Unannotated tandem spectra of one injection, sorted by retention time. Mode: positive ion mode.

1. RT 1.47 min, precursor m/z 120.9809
- big peaks: 84.9595, 85.9617, 102.9722, 120.9803
- mid-size peaks: 88.0219

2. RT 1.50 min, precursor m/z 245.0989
- big peaks: 154.0757, 245.0982
- mid-size peaks: 115.0974, 130.1618, 180.9470, 209.0691, 226.1017, 243.1107
- small peaks: 239.0438

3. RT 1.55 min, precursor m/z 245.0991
- big peaks: 245.0973
- mid-size peaks: 220.8801, 228.0141

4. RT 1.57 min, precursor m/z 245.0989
- big peaks: 245.1004
- mid-size peaks: 199.9614, 200.8964, 217.0717

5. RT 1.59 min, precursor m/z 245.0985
- big peaks: 245.0974
- mid-size peaks: 97.0310, 140.0727, 157.1103, 187.0253
- small peaks: 172.0862

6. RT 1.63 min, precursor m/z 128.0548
- big peaks: 96.0354, 96.9964, 105.0385
- mid-size peaks: 126.0507

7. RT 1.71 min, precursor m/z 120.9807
- big peaks: 84.9607, 88.0229, 120.9826
- mid-size peaks: 79.0173, 102.9715, 111.0395

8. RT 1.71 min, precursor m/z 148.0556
- big peaks: 84.9568, 105.0408, 126.0478, 130.9833, 133.0188

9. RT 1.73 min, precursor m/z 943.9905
- big peaks: 943.9951
- mid-size peaks: 368.9655, 401.8185, 460.9467, 774.6628
- small peaks: 250.9059, 331.9655, 348.9695, 412.2015, 500.9059, 565.9700, 569.7874, 607.2635, 616.3921, 619.9294, 657.9593, 704.2410, 776.6772, 821.3121, 901.9930, 926.4741

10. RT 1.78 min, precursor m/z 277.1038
- big peaks: 277.1060
- mid-size peaks: 112.9888, 116.0520, 151.0170, 168.0640, 198.9263, 209.0657, 234.9480, 235.9574, 237.0653, 248.9365, 252.9689, 254.1613, 266.9579, 275.1186
- small peaks: 113.0858, 167.0060, 216.9639, 237.0240, 249.1022, 258.9605

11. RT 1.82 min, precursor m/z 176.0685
- big peaks: 176.0696
- mid-size peaks: 106.9983, 113.0354, 132.0431, 140.9577, 141.0480, 152.0578, 154.0574, 158.9662, 159.9842, 168.0606, 171.0551
- small peaks: 132.1522, 156.9725

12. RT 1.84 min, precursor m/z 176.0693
- big peaks: 154.0561, 176.0679
- mid-size peaks: 101.0605, 125.0016, 138.9931, 156.9630, 156.9758, 163.0249
- small peaks: 157.9584

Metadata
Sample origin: Homo sapiens
MS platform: maXis
Study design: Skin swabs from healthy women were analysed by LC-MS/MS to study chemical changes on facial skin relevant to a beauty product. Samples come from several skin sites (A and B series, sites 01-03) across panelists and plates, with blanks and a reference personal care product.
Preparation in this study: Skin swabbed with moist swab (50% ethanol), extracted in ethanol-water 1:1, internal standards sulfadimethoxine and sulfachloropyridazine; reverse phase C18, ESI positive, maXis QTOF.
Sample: material: facial skin swab; method: C18 reverse phase, ESI positive, maXis; extract: ethanol-water 1:1; clinical group: healthy
Data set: Shiseido skin samples
